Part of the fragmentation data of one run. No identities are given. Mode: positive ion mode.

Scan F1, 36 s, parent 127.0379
++, 5-25%: 102.9562	102.9757	109.0285	116.9729	116.9879	120.9805. +++, 25-60%: 84.9600. ++++, >60%: 127.0382.

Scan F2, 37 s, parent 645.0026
++++, >60%: 111.0419	262.9269	271.9581	284.9614	294.1606	334.8027	365.7497	370.8521	403.0491	420.9259	456.9790	457.8469	495.0667	504.8866	525.6208	526.0555	531.0403	539.8828	554.8301	562.9715	565.2880	596.5460.

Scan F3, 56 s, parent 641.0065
+++, 25-60%: 336.9653	373.2359	394.8193	494.5179	516.6003	538.3610	548.9516	550.4009	553.8599	568.1374	572.6008	572.8030	582.8203	597.9410	602.0480. ++++, >60%: 351.9566	377.8757	400.9630	426.7459	524.0176	576.4639	641.0030.

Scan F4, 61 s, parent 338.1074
+, <5%: 252.8613	279.1074	331.0684	336.1138	336.1931. ++, 5-25%: 161.9606	177.0047	195.0214	198.9943	224.9471	247.0078	265.9295	278.1420	282.1083	309.1757	318.9240. ++++, >60%: 338.1051.

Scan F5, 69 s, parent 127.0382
++, 5-25%: 85.0173	97.0289	98.9987	102.9686	109.0459	110.0643. ++++, >60%: 84.9590	127.0386.

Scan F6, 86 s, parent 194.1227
+++, 25-60%: 89.0611	101.0582	136.0464	154.0924	170.9434	171.0042	182.0340	182.1055	188.9259	188.9717. ++++, >60%: 135.0414	137.0573	170.9758.

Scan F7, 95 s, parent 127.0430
++, 5-25%: 84.0418	97.0297	102.9665. +++, 25-60%: 84.9577. ++++, >60%: 127.0396.

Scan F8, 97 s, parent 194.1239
++, 5-25%: 123.0405	132.9837	170.9698	176.9829. +++, 25-60%: 171.9555	180.0931. ++++, >60%: 135.0453.

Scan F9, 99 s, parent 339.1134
+, <5%: 272.0531	287.0477	339.1113. ++, 5-25%: 212.8386	258.9066	286.1575	319.0244	333.8718	337.0411	337.2126. ++++, >60%: 337.1033.

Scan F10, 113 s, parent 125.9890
++, 5-25%: 78.9840	102.9737. ++++, >60%: 84.9594.

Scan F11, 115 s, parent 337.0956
+++, 25-60%: 232.8549	253.0712	296.0498	310.9308. ++++, >60%: 88.0217	192.9091	208.8929	246.9078	285.1442	285.1741	292.9300	311.2332	313.2056	326.8876	329.1996	332.8889	335.1618.

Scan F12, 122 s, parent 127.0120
++, 5-25%: 81.0684	86.9562	98.0590	102.9699	109.0273	111.9935. ++++, >60%: 84.9589.

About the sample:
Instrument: impact
Run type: blank
Method: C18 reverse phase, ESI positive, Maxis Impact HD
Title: Malawi Legume Study
MassIVE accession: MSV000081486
